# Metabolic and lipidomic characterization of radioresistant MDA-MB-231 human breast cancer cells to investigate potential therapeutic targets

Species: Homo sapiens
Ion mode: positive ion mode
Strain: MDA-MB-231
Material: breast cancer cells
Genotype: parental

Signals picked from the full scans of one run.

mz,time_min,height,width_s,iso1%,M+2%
774.2,0.30,1.8e4,5,-,-
1044.6,0.30,1.7e4,3,-,-
642.2,0.30,1.7e4,5,-,-
610.3,0.30,2.7e4,7,-,-
610.0,0.30,2.5e4,1,-,-
832.4,0.30,2.2e4,1,-,-
576.3,0.30,2.2e4,1,-,-
1169.4,0.30,2.0e4,6,-,-
766.4,0.30,1.9e4,12,-,-
1015.3,0.30,1.8e4,3,-,-
735.2,0.30,1.8e4,1,-,-
522.9,0.30,1.6e4,0,-,-
671.4,0.30,1.6e4,4,-,-
808.6,0.30,2.6e4,9,-,-
1036.1,0.30,2.2e4,7,-,-
895.4,0.31,2.8e4,7,-,-
772.6,0.31,2.1e4,10,64,-
777.3,0.31,1.9e4,4,76,-
813.3,0.31,1.7e4,12,-,-
742.5,0.31,1.7e4,6,-,-
762.6,0.31,3.0e4,8,59,-
585.1,0.31,2.2e4,6,-,-
833.9,0.31,1.9e4,7,-,-
792.1,0.31,1.7e4,6,-,-
731.7,0.31,1.7e4,2,-,-
796.5,0.31,2.4e4,3,-,-
775.1,0.31,2.0e4,1,-,-
611.7,0.31,1.7e4,5,-,-
1035.7,0.31,2.5e4,2,-,-
776.8,0.31,1.9e4,4,-,-
1039.4,0.31,1.8e4,4,-,-
830.5,0.31,1.7e4,2,-,-
813.5,0.31,1.7e4,7,-,-
564.5,0.32,2.8e4,5,-,-
896.2,0.32,2.4e4,10,-,-
722.3,0.32,1.9e4,2,-,-
1043.2,0.32,1.8e4,4,-,-
844.2,0.32,1.7e4,4,-,-
1041.4,0.32,1.7e4,2,-,-
906.0,0.32,1.7e4,3,-,-
720.1,0.32,3.3e4,1,-,-
1014.4,0.32,3.1e4,6,-,-
706.7,0.32,1.9e4,2,-,-
1041.7,0.32,1.8e4,5,-,-
1029.3,0.32,1.6e4,1,-,-
762.1,0.32,2.8e4,3,-,-
746.2,0.32,2.8e4,3,-,-
800.0,0.32,2.5e4,1,-,-
814.8,0.32,2.4e4,9,-,-
504.5,0.32,1.9e4,2,-,-
533.3,0.32,1.6e4,5,-,-
1009.5,0.33,3.5e4,1,-,-
676.9,0.33,1.9e4,7,-,-
833.3,0.33,2.4e4,5,-,-
1033.6,0.33,1.9e4,5,-,-
828.0,0.33,1.6e4,2,-,-
522.7,0.33,1.6e4,9,-,-
1104.3,0.33,1.6e4,1,-,-
680.1,0.33,1.6e4,3,-,-
718.5,0.33,3.1e4,6,-,-
796.5,0.33,2.2e4,5,-,-
1039.1,0.33,1.9e4,2,-,-
835.1,0.33,1.9e4,5,-,-
685.2,0.33,1.9e4,6,-,-
830.8,0.33,1.7e4,2,-,-
577.2,0.33,1.7e4,4,-,-
835.4,0.33,1.6e4,4,-,-
782.6,0.33,3.3e4,5,-,-
758.1,0.33,3.3e4,4,-,-
611.3,0.33,2.2e4,1,-,-
537.3,0.33,1.8e4,6,-,-
1055.7,0.33,1.8e4,1,-,-
807.8,0.33,1.8e4,2,-,-
895.8,0.33,3.0e4,4,-,-
576.1,0.33,2.1e4,1,-,-
613.0,0.33,2.0e4,12,-,-
810.7,0.34,2.5e4,1,-,-
772.6,0.34,2.0e4,11,-,-
611.9,0.34,1.8e4,10,-,-
670.7,0.34,1.8e4,4,-,-
1058.1,0.34,1.6e4,3,-,-
720.0,0.34,2.8e4,1,-,-
824.5,0.34,2.3e4,13,-,-
562.7,0.34,2.0e4,1,-,-
1056.4,0.34,1.9e4,1,-,-
687.3,0.34,1.9e4,10,-,-
625.0,0.34,1.7e4,6,-,-
676.3,0.34,1.7e4,9,-,-
1014.8,0.34,1.7e4,2,-,-
705.4,0.34,1.7e4,5,-,-
669.9,0.34,1.6e4,2,-,-
1035.8,0.34,2.3e4,2,90,-
822.9,0.34,2.2e4,8,-,-
747.8,0.34,1.9e4,2,-,-
775.4,0.34,1.8e4,5,67,-
1041.1,0.34,1.8e4,7,-,-
821.7,0.34,1.7e4,1,-,-
1019.8,0.34,1.6e4,8,85,-
814.9,0.34,2.1e4,4,-,-
1033.0,0.34,2.0e4,16,-,-
780.6,0.34,2.0e4,3,-,-
1064.9,0.34,1.8e4,4,-,-
1038.3,0.34,1.8e4,8,-,-
792.7,0.34,1.7e4,3,55,-
1072.8,0.34,1.7e4,3,-,-
508.7,0.34,2.7e4,6,-,-
564.5,0.34,2.3e4,1,-,-
1155.9,0.34,1.8e4,7,-,-
757.8,0.34,1.6e4,1,-,-
776.1,0.35,3.0e4,3,-,-
817.0,0.35,3.0e4,8,-,-
564.2,0.35,2.9e4,6,-,-
721.6,0.35,2.7e4,4,-,-
732.0,0.35,2.6e4,1,-,-
1168.5,0.35,2.4e4,2,-,-
797.8,0.35,2.1e4,3,-,-
721.0,0.35,2.0e4,5,-,-
624.8,0.35,1.9e4,1,-,-
684.1,0.35,1.8e4,12,-,-
686.0,0.35,2.4e4,5,-,-
585.1,0.35,2.3e4,8,-,-
796.4,0.35,2.2e4,11,-,-
763.6,0.35,2.1e4,4,-,-
612.1,0.35,2.0e4,6,-,-
806.3,0.35,2.0e4,3,-,-
1055.9,0.35,1.9e4,7,77,-
784.3,0.35,3.1e4,1,-,-
817.4,0.35,2.8e4,8,-,-
750.2,0.35,2.4e4,2,-,-
508.9,0.35,2.3e4,3,-,-
1042.4,0.35,2.0e4,1,-,-
986.6,0.35,1.9e4,1,-,-
1042.7,0.35,1.8e4,5,-,-
626.6,0.35,1.8e4,6,-,-
791.4,0.35,1.7e4,10,72,-
586.0,0.35,1.6e4,3,-,-
733.7,0.35,2.8e4,1,-,-
1036.3,0.35,2.8e4,5,75,-
576.9,0.35,2.7e4,7,-,-
985.3,0.35,2.4e4,5,-,-
795.5,0.35,2.3e4,6,-,-
687.4,0.35,2.1e4,6,-,-
1070.0,0.35,1.9e4,4,82,-
641.8,0.35,1.8e4,6,-,-
1015.6,0.35,1.7e4,2,-,-
1044.4,0.35,1.7e4,7,-,-
1032.8,0.35,1.6e4,4,-,-
800.1,0.35,3.5e4,1,-,-
1013.9,0.35,3.4e4,6,-,-
759.6,0.35,2.7e4,3,-,-
522.4,0.35,2.1e4,5,-,-
1039.2,0.35,1.8e4,8,-,-
754.6,0.35,1.7e4,3,-,-
808.5,0.36,2.5e4,8,-,-
721.3,0.36,2.4e4,7,-,-
608.8,0.36,2.4e4,12,-,-
797.1,0.36,2.2e4,3,-,-
734.0,0.36,2.2e4,2,-,-
719.5,0.36,1.7e4,7,-,-
579.7,0.36,1.7e4,7,-,-
707.5,0.36,1.7e4,7,-,-
594.5,0.36,2.9e4,4,-,-
610.9,0.36,2.8e4,8,-,-
1169.4,0.36,2.3e4,2,-,-
773.4,0.36,1.7e4,10,-,-
608.7,0.36,2.1e4,14,-,-
806.3,0.36,2.0e4,14,-,-
985.8,0.36,1.9e4,4,-,-
825.1,0.36,1.8e4,3,-,-
1030.3,0.36,1.6e4,2,-,-
706.4,0.36,2.7e4,6,-,-
768.4,0.36,2.6e4,5,-,-
812.4,0.36,2.0e4,6,-,-
598.8,0.36,1.8e4,7,-,-
783.8,0.36,1.8e4,1,-,-
1043.1,0.36,1.7e4,2,98,-
1085.5,0.36,1.7e4,2,-,-
1035.7,0.36,2.5e4,3,-,-
1037.7,0.36,2.2e4,6,-,-
1057.6,0.36,1.8e4,1,99,-
836.5,0.36,1.7e4,4,-,-
606.7,0.36,1.6e4,2,-,-
774.8,0.37,2.8e4,17,-,-
609.5,0.37,1.9e4,2,-,-
1170.6,0.37,1.6e4,1,-,-
1043.4,0.37,1.6e4,6,-,-
784.1,0.37,2.7e4,1,-,-
896.7,0.37,2.4e4,6,-,-
813.6,0.37,1.8e4,4,-,-
1168.3,0.37,1.8e4,2,-,-
776.9,0.37,1.7e4,6,-,-
824.2,0.37,1.6e4,1,-,-
625.8,0.37,1.6e4,5,-,-
608.2,0.37,1.6e4,3,-,-
944.6,0.37,2.1e4,6,-,-
798.4,0.37,2.1e4,15,-,-
522.6,0.37,1.7e4,12,-,-
668.0,0.37,1.6e4,1,62,-
817.8,0.37,2.4e4,5,-,-
825.3,0.37,2.2e4,1,-,-
562.5,0.37,1.9e4,4,-,-
718.7,0.37,1.9e4,1,-,-
626.9,0.37,1.9e4,15,-,-
1034.6,0.37,1.8e4,2,-,-
1014.3,0.37,3.2e4,13,-,-
911.8,0.37,1.9e4,2,-,-
641.0,0.37,1.9e4,5,-,-
702.4,0.37,1.6e4,3,-,-
986.9,0.37,1.6e4,3,-,-
703.4,0.38,3.1e4,3,-,-
579.5,0.38,2.6e4,7,-,-
1155.3,0.38,2.5e4,1,-,-
805.6,0.38,2.3e4,5,59,-
1056.8,0.38,1.8e4,3,-,-
1080.9,0.38,1.6e4,2,-,-
895.5,0.38,2.8e4,4,-,-
817.2,0.38,2.7e4,4,-,-
834.9,0.38,2.3e4,6,-,-
607.5,0.38,1.7e4,5,-,-
607.9,0.38,1.6e4,5,-,-
532.2,0.38,3.3e4,7,-,-
775.0,0.38,2.4e4,4,-,-
814.7,0.38,2.3e4,2,-,-
508.6,0.38,2.3e4,1,-,-
792.6,0.38,1.8e4,9,-,-
680.3,0.38,1.6e4,4,-,-
1042.1,0.38,1.9e4,6,-,-
944.1,0.38,1.9e4,4,-,-
797.3,0.38,1.8e4,6,-,-
670.8,0.38,1.6e4,1,-,-
1015.2,0.38,1.6e4,3,-,-
576.7,0.38,2.8e4,8,-,-
704.5,0.38,2.3e4,5,-,-
719.9,0.38,2.2e4,1,-,-
1009.0,0.39,3.2e4,4,-,-
810.6,0.39,2.5e4,9,-,-
820.8,0.39,2.5e4,6,48,-
564.7,0.39,2.4e4,1,-,-
1058.5,0.39,2.4e4,2,-,-
798.8,0.39,2.3e4,8,-,-
834.4,0.39,2.3e4,6,-,-
1054.6,0.39,2.1e4,2,-,-
826.1,0.39,1.9e4,9,-,-
609.5,0.39,1.7e4,2,-,-
531.8,0.39,1.7e4,1,-,-
1068.6,0.39,1.6e4,1,73,-
1035.2,0.39,3.1e4,2,-,-
783.5,0.39,3.0e4,9,-,-
834.3,0.39,2.1e4,6,-,-
832.7,0.39,2.0e4,12,-,-
1169.1,0.39,2.0e4,11,-,-
626.7,0.39,2.0e4,3,-,-
522.7,0.39,1.7e4,25,-,-
687.1,0.39,1.7e4,2,-,-
792.9,0.39,1.6e4,3,-,-
578.7,0.39,3.5e4,6,-,-
985.3,0.39,2.4e4,9,-,-
642.1,0.39,1.8e4,3,-,-
611.1,0.39,2.7e4,1,-,-
579.2,0.39,2.2e4,3,-,-
750.3,0.39,1.7e4,4,-,-
685.0,0.39,1.7e4,3,-,-
684.0,0.39,1.7e4,4,-,-
1040.5,0.39,1.7e4,8,-,-
812.4,0.39,1.6e4,1,-,-
814.8,0.39,2.2e4,15,-,-
897.0,0.39,2.1e4,7,-,-
834.9,0.39,1.9e4,7,78,-
811.0,0.39,1.8e4,4,-,-
733.1,0.39,1.8e4,1,-,-
671.5,0.39,1.6e4,3,56,-
794.5,0.40,2.3e4,5,-,-
822.8,0.40,1.9e4,10,-,-
837.3,0.40,1.7e4,2,-,-
748.5,0.40,2.4e4,8,-,-
1037.0,0.40,2.2e4,2,-,-
593.3,0.40,2.0e4,5,-,-
1039.1,0.40,1.8e4,2,-,-
1128.5,0.40,1.6e4,1,-,-
1016.8,0.40,1.6e4,1,-,-
1086.3,0.40,1.6e4,4,-,-
1040.2,0.40,2.0e4,7,-,-
822.9,0.40,2.0e4,23,-,-
762.4,0.40,3.5e4,9,-,-
985.4,0.40,2.9e4,8,56,-
816.2,0.40,2.4e4,5,-,-
730.5,0.40,2.2e4,8,-,-
772.8,0.40,1.8e4,2,-,-
792.1,0.40,1.8e4,3,-,-
1070.6,0.40,1.7e4,3,-,-
794.3,0.41,2.5e4,1,-,-
609.2,0.41,2.3e4,1,-,-
744.6,0.41,2.0e4,10,-,-
986.1,0.41,1.9e4,3,-,-
798.1,0.41,1.9e4,1,-,-
504.6,0.41,1.8e4,5,-,-
614.5,0.41,1.7e4,5,-,-
1042.3,0.41,1.6e4,3,-,-
808.5,0.41,2.8e4,5,65,-
822.9,0.41,2.2e4,11,-,-
747.6,0.41,2.2e4,12,-,-
1033.8,0.41,2.0e4,6,-,-
718.8,0.41,2.0e4,4,-,-
768.5,0.41,2.5e4,5,-,-
706.5,0.41,2.2e4,5,-,-
812.9,0.41,2.1e4,1,-,-
943.9,0.41,2.0e4,7,69,-
845.0,0.41,1.6e4,1,-,-
782.5,0.41,3.5e4,5,-,-
759.4,0.41,3.2e4,7,-,-
592.9,0.41,2.8e4,10,-,-
796.5,0.41,2.6e4,7,-,-
504.5,0.41,2.0e4,4,-,-
1083.4,0.41,1.8e4,3,-,-
809.0,0.41,1.8e4,2,-,-
789.7,0.41,3.4e4,3,-,-
762.4,0.41,3.4e4,8,-,-
746.5,0.41,3.4e4,6,-,-
578.3,0.41,3.0e4,4,-,-
703.6,0.41,2.4e4,11,-,-
592.5,0.41,2.4e4,3,-,-
985.3,0.41,2.1e4,3,-,-
815.8,0.41,1.9e4,1,-,-
1034.3,0.41,1.9e4,8,-,-
828.4,0.41,1.8e4,4,-,-
537.0,0.41,1.7e4,4,-,-
821.9,0.41,1.7e4,2,-,-
735.5,0.42,1.8e4,8,-,-
707.5,0.42,1.7e4,8,-,-
812.1,0.42,1.7e4,1,-,-
532.2,0.42,3.2e4,3,47,-
814.5,0.42,2.3e4,2,-,-
734.9,0.42,2.2e4,1,-,-
704.2,0.42,1.7e4,0,-,-
810.5,0.42,2.6e4,5,-,-
783.9,0.42,2.1e4,2,-,-
595.8,0.42,2.5e4,8,-,-
790.7,0.42,2.1e4,2,-,-
680.0,0.42,2.1e4,7,-,-
624.8,0.42,2.1e4,4,-,-
736.4,0.42,2.0e4,4,-,-
581.0,0.42,1.6e4,1,-,-
598.6,0.42,2.1e4,3,-,-
641.1,0.42,1.7e4,8,-,-
757.5,0.42,1.7e4,3,-,-
564.2,0.43,3.4e4,8,-,-
532.1,0.43,2.7e4,4,-,-
823.2,0.43,2.3e4,2,-,-
1168.4,0.43,2.3e4,9,-,-
792.1,0.43,1.9e4,6,-,-
813.6,0.43,1.8e4,3,-,-
616.7,0.43,1.6e4,3,-,-
800.1,0.43,3.0e4,5,-,-
1013.9,0.43,2.7e4,4,-,-
1041.7,0.43,2.2e4,12,-,-
508.6,0.43,2.1e4,6,-,-
776.8,0.43,1.7e4,2,-,-
1072.2,0.43,1.6e4,3,-,-
597.2,0.43,1.6e4,2,-,-
562.6,0.43,2.4e4,2,-,-
611.9,0.43,2.3e4,4,-,-
756.6,0.43,1.9e4,5,-,-
876.6,0.43,1.8e4,1,-,-
773.0,0.43,1.6e4,2,-,-
821.2,0.43,2.2e4,4,70,-
809.4,0.43,2.1e4,8,-,-
704.5,0.43,2.0e4,6,-,-
1060.0,0.43,1.7e4,2,-,-
1088.5,0.43,1.6e4,1,-,-
686.1,0.43,1.6e4,4,-,-
813.0,0.43,1.6e4,3,-,-
1072.6,0.43,1.6e4,3,-,-
734.5,0.43,3.5e4,2,-,-
759.9,0.43,3.4e4,1,-,-
1009.8,0.43,3.3e4,4,-,-
721.4,0.43,2.9e4,5,-,-
610.7,0.43,2.5e4,6,-,-
1057.9,0.43,2.3e4,2,-,-
986.7,0.43,1.7e4,2,-,-
730.5,0.43,1.7e4,11,68,-
744.6,0.44,2.6e4,1,-,-
762.9,0.44,2.4e4,3,-,-
832.3,0.44,2.0e4,17,-,-
704.5,0.44,1.9e4,6,-,-
812.7,0.44,1.9e4,8,-,-
1168.0,0.44,1.9e4,2,-,-
768.7,0.44,1.9e4,1,-,-
688.0,0.44,1.8e4,5,-,-
824.6,0.44,1.9e4,0,-,-
836.7,0.44,1.7e4,3,-,-
748.0,0.44,1.6e4,2,-,-
1036.8,0.44,2.5e4,6,59,-
814.7,0.44,2.3e4,5,-,-
776.3,0.44,1.9e4,4,-,-
773.5,0.44,1.8e4,7,-,-
671.3,0.44,1.6e4,4,65,-
673.2,0.44,1.6e4,1,-,-
585.1,0.44,2.3e4,8,-,-
984.9,0.44,2.0e4,2,-,-
615.0,0.44,1.7e4,8,55,-
